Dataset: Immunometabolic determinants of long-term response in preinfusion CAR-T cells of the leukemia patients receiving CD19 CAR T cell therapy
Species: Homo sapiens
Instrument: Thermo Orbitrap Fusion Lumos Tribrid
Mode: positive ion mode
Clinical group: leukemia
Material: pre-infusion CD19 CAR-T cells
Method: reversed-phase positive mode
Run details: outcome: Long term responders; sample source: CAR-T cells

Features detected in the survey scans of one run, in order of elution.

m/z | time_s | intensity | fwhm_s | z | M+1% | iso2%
998.5047 | 272 | 4.8e5 | 9 | - | - | -
832.9238 | 272 | 2.7e5 | 8 | - | - | -
714.0786 | 272 | 2.6e5 | 6 | - | - | -
999.1038 | 272 | 2.1e5 | 9 | - | - | -
1062.9391 | 272 | 3.8e5 | 3 | 2 | 107 | -
371.1112 | 272 | 2.8e5 | 3 | - | - | -
152.1070 | 272 | 2.5e5 | 4 | - | - | -
219.0311 | 272 | 1.7e5 | 8 | - | - | -
677.8881 | 273 | 4.3e5 | 3 | 2 | 67 | -
393.0916 | 273 | 1.5e5 | 7 | - | - | -
759.3687 | 273 | 2.0e5 | 2 | - | - | -
948.7098 | 273 | 1.8e5 | 4 | - | - | -
759.1680 | 273 | 1.8e5 | 3 | - | - | -
452.5959 | 273 | 1.5e5 | 3 | - | - | -
230.0982 | 274 | 1.5e6 | 3 | 1 | 8 | -
283.1751 | 274 | 1.4e6 | 3 | 1 | 11 | -
300.2018 | 274 | 1.0e6 | 3 | 1 | 10 | -
713.7927 | 274 | 7.2e5 | 8 | - | - | -
998.1040 | 274 | 5.5e5 | 6 | - | - | -
998.7052 | 274 | 3.7e5 | 8 | - | - | -
713.3634 | 275 | 1.4e6 | 7 | - | - | -
713.6498 | 275 | 9.9e5 | 7 | - | - | -
207.1130 | 275 | 6.3e5 | 4 | - | - | -
998.3044 | 275 | 5.9e5 | 4 | - | - | -
713.9360 | 275 | 4.9e5 | 5 | - | - | -
831.7549 | 275 | 4.3e5 | 4 | - | - | -
162.1105 | 275 | 4.1e5 | 4 | - | - | -
624.3192 | 275 | 3.3e5 | 5 | - | - | -
624.5697 | 275 | 2.7e5 | 3 | - | - | -
104.0575 | 275 | 2.6e5 | 4 | - | - | -
713.2201 | 275 | 1.3e6 | 5 | - | - | -
831.9217 | 275 | 1.1e6 | 3 | 3 | 112 | -
832.0892 | 275 | 1.1e6 | 7 | 3 | 79 | -
713.0769 | 275 | 5.0e5 | 3 | - | - | -
209.1134 | 275 | 4.6e5 | 3 | - | - | -
624.1932 | 275 | 3.3e5 | 7 | 2 | 59 | -
624.4442 | 275 | 3.2e5 | 5 | - | - | -
998.9057 | 275 | 2.9e5 | 8 | - | - | -
1248.3768 | 275 | 2.3e5 | 12 | - | - | -
113.1072 | 276 | 4.3e5 | 20 | - | - | -
538.5306 | 276 | 1.7e5 | 3 | - | - | -
538.7813 | 276 | 1.6e5 | 2 | - | - | -
131.1178 | 277 | 1.2e6 | 19 | - | - | -
261.1445 | 277 | 1.5e5 | 3 | - | - | -
314.1811 | 277 | 4.3e5 | 3 | - | - | -
297.1545 | 277 | 2.7e5 | 3 | - | - | -
489.6159 | 277 | 2.1e5 | 3 | 3 | 91 | -
474.2347 | 278 | 3.7e5 | 3 | 3 | 71 | -
710.8482 | 278 | 2.4e5 | 3 | 2 | 72 | -
114.0912 | 279 | 4.9e5 | 5 | 1 | 10 | -
827.5950 | 280 | 4.5e5 | 4 | - | - | -
620.9482 | 280 | 3.1e5 | 3 | - | - | -
209.1383 | 280 | 2.7e5 | 3 | - | - | -
620.8231 | 280 | 2.2e5 | 4 | - | - | -
709.6536 | 280 | 6.4e5 | 4 | - | - | -
182.1087 | 280 | 5.5e5 | 3 | 1 | 14 | -
827.4276 | 280 | 4.0e5 | 3 | - | - | -
709.3682 | 280 | 3.8e5 | 4 | - | - | -
621.0728 | 280 | 2.9e5 | 5 | - | - | -
136.1031 | 280 | 2.4e5 | 3 | - | - | -
1240.8855 | 280 | 2.1e5 | 3 | - | - | -
709.2243 | 280 | 2.1e5 | 3 | - | - | -
206.1540 | 280 | 1.6e5 | 5 | - | - | -
709.5112 | 281 | 6.0e5 | 4 | - | - | -
992.9113 | 281 | 1.8e5 | 5 | - | - | -
344.2279 | 282 | 1.1e6 | 3 | 1 | 15 | -
130.1589 | 282 | 5.9e5 | 2 | - | - | -
327.2015 | 282 | 5.3e5 | 3 | - | - | -
168.1469 | 282 | 2.8e5 | 3 | - | - | -
113.1072 | 283 | 4.3e5 | 2 | - | - | -
188.0932 | 284 | 1.3e6 | 3 | 1 | 10 | -
682.3373 | 284 | 2.0e5 | 3 | 2 | 70 | -
455.2277 | 284 | 3.0e5 | 3 | 3 | 63 | -
227.1755 | 284 | 2.3e5 | 7 | - | - | -
113.1072 | 285 | 4.1e5 | 3 | - | - | -
157.0859 | 285 | 1.5e5 | 31 | - | - | -
358.2072 | 285 | 4.5e5 | 3 | 1 | 18 | -
141.0910 | 285 | 1.8e5 | 30 | - | - | -
341.1807 | 285 | 1.6e5 | 3 | - | - | -
246.1701 | 286 | 2.1e5 | 3 | - | - | -
115.0943 | 287 | 2.1e5 | 3 | - | - | -
150.0914 | 288 | 6.6e5 | 19 | - | - | -
372.1865 | 288 | 2.8e5 | 3 | - | - | -
143.9969 | 288 | 2.0e5 | 44 | - | - | -
371.2276 | 289 | 4.2e5 | 3 | 1 | 18 | -
174.1488 | 290 | 6.1e5 | 4 | 1 | 7 | -
343.0343 | 290 | 4.6e5 | 3 | - | - | -
360.0609 | 290 | 5.3e5 | 3 | - | - | -
365.0162 | 290 | 2.9e5 | 3 | - | - | -
249.1428 | 291 | 9.8e5 | 3 | 1 | 15 | -
113.9636 | 291 | 4.9e5 | 4 | - | - | -
113.1073 | 291 | 4.0e5 | 9 | - | - | -
402.2335 | 292 | 4.6e5 | 3 | - | - | -
125.9862 | 293 | 5.9e5 | 24 | - | - | -
124.0756 | 294 | 3.1e5 | 5 | - | - | -
113.9636 | 294 | 4.9e5 | 2 | - | - | -
232.1163 | 295 | 1.2e6 | 3 | 1 | 13 | -
432.2804 | 295 | 1.1e6 | 3 | 1 | 17 | -
416.2129 | 295 | 2.7e5 | 3 | - | - | -
415.2540 | 295 | 2.0e5 | 3 | - | - | -
340.2595 | 296 | 4.9e5 | 3 | 1 | 19 | -
220.1333 | 296 | 2.6e5 | 4 | - | - | -
113.1072 | 297 | 4.0e5 | 2 | - | - | -
180.0657 | 297 | 1.7e5 | 4 | - | - | -
113.9636 | 298 | 5.2e5 | 8 | - | - | -
195.0993 | 298 | 1.9e5 | 6 | - | - | -
722.6895 | 298 | 1.8e5 | 3 | 3 | 110 | -
446.2598 | 298 | 3.7e5 | 3 | 1 | 24 | -
155.1067 | 298 | 1.7e5 | 16 | - | - | -
114.0912 | 299 | 3.6e5 | 3 | - | - | -
125.0597 | 299 | 3.2e5 | 6 | - | - | -
125.9862 | 300 | 6.2e5 | 10 | - | - | -
115.0865 | 300 | 3.2e5 | 15 | - | - | -
204.1230 | 300 | 1.6e5 | 10 | - | - | -
113.1072 | 300 | 3.8e5 | 7 | - | - | -
476.3066 | 301 | 1.0e6 | 3 | 1 | 26 | -
215.1255 | 301 | 1.9e5 | 5 | - | - | -
460.2391 | 301 | 2.3e5 | 3 | - | - | -
149.0234 | 304 | 1.9e5 | 15 | - | - | -
490.2861 | 304 | 2.7e5 | 3 | 1 | 24 | -
202.2165 | 305 | 2.0e5 | 3 | - | - | -
186.1490 | 305 | 1.6e5 | 6 | - | - | -
267.1204 | 305 | 1.6e5 | 10 | - | - | -
113.1072 | 306 | 4.5e5 | 6 | - | - | -
123.0553 | 306 | 1.5e6 | 4 | - | - | -
520.3328 | 306 | 1.1e6 | 3 | 1 | 24 | -
504.2655 | 307 | 3.6e5 | 3 | 1 | 26 | -
114.0913 | 307 | 3.3e5 | 46 | - | - | -
167.0127 | 307 | 3.2e5 | 37 | - | - | -
736.3917 | 308 | 2.2e5 | 2 | 2 | 50 | -
151.0353 | 308 | 1.8e5 | 42 | - | - | -
216.1958 | 309 | 5.1e5 | 5 | - | - | -
183.1017 | 310 | 3.9e5 | 7 | - | - | -
116.1069 | 310 | 3.0e5 | 5 | - | - | -
534.3124 | 310 | 2.2e5 | 3 | - | - | -
453.3438 | 310 | 7.1e5 | 3 | 1 | 26 | -
202.2165 | 310 | 4.0e5 | 3 | - | - | -
267.1205 | 310 | 1.6e5 | 3 | - | - | -
140.0818 | 311 | 1.5e6 | 3 | - | - | -
245.1364 | 311 | 1.7e5 | 4 | - | - | -
564.3591 | 312 | 7.0e5 | 4 | 1 | 27 | -
223.1541 | 312 | 5.1e5 | 2 | - | - | -
116.1069 | 312 | 3.3e5 | 5 | - | - | -
766.7767 | 312 | 3.2e5 | 4 | - | - | -
830.5914 | 312 | 2.6e5 | 4 | - | - | -
766.6236 | 312 | 2.5e5 | 3 | - | - | -
830.4251 | 312 | 2.5e5 | 4 | - | - | -
766.7000 | 312 | 2.4e5 | 6 | - | - | -
996.5068 | 312 | 1.9e5 | 3 | - | - | -
996.6077 | 312 | 1.8e5 | 3 | - | - | -
170.1175 | 312 | 1.6e5 | 2 | - | - | -
766.8539 | 313 | 3.9e5 | 2 | - | - | -
830.5072 | 313 | 3.7e5 | 4 | - | - | -
766.9318 | 313 | 3.4e5 | 4 | - | - | -
712.2221 | 313 | 2.8e5 | 4 | - | - | -
548.2916 | 313 | 2.7e5 | 3 | - | - | -
906.0069 | 313 | 2.6e5 | 3 | - | - | -
905.9175 | 313 | 2.5e5 | 2 | - | - | -
766.5458 | 313 | 2.4e5 | 3 | - | - | -
290.1600 | 313 | 2.4e5 | 4 | - | - | -
906.1906 | 313 | 2.3e5 | 2 | - | - | -
996.4072 | 313 | 2.2e5 | 2 | - | - | -
295.1154 | 313 | 2.1e5 | 4 | - | - | -
996.7078 | 313 | 2.1e5 | 2 | - | - | -
712.0077 | 313 | 1.9e5 | 3 | - | - | -
1107.2280 | 313 | 1.7e5 | 3 | - | - | -
830.8416 | 313 | 1.5e5 | 4 | - | - | -
779.7013 | 314 | 1.5e6 | 2 | - | - | -
857.3698 | 314 | 1.5e6 | 2 | - | - | -
779.5192 | 314 | 1.4e6 | 2 | - | - | -
857.5706 | 314 | 1.4e6 | 2 | - | - | -
714.7266 | 314 | 1.3e6 | 2 | - | - | -
857.4705 | 314 | 1.3e6 | 2 | - | - | -
714.8102 | 314 | 1.3e6 | 2 | - | - | -
779.4278 | 314 | 1.3e6 | 2 | - | - | -
714.6435 | 314 | 1.2e6 | 2 | - | - | -
952.5207 | 314 | 1.0e6 | 2 | - | - | -
1071.5855 | 314 | 9.5e5 | 2 | - | - | -
1071.7100 | 314 | 9.3e5 | 2 | - | - | -
857.2697 | 314 | 9.1e5 | 2 | 2 | 68 | -
1071.3349 | 314 | 9.1e5 | 2 | 2 | 76 | -
779.3365 | 314 | 9.0e5 | 2 | - | - | -
779.7925 | 314 | 8.9e5 | 2 | - | - | -
857.6708 | 314 | 8.8e5 | 2 | - | - | -
952.8557 | 314 | 8.2e5 | 2 | - | - | -
714.8937 | 314 | 8.1e5 | 2 | - | - | -
952.4095 | 314 | 7.6e5 | 2 | 3 | 157 | -
952.2990 | 314 | 6.8e5 | 2 | 3 | 148 | -
1071.4589 | 314 | 6.3e5 | 2 | - | - | -
779.8836 | 314 | 5.1e5 | 2 | - | - | -
779.9745 | 314 | 4.7e5 | 2 | - | - | -
857.1698 | 314 | 4.7e5 | 2 | - | - | -
714.4763 | 314 | 4.7e5 | 2 | 2 | 94 | -
1224.3809 | 314 | 4.6e5 | 2 | - | - | -
714.3928 | 314 | 4.5e5 | 2 | - | - | -
1224.5236 | 314 | 4.4e5 | 2 | - | - | -
1071.2084 | 314 | 4.4e5 | 2 | - | - | -
1224.6659 | 314 | 3.5e5 | 2 | - | - | -
659.9022 | 314 | 3.4e5 | 2 | - | - | -
712.1506 | 314 | 3.3e5 | 3 | - | - | -
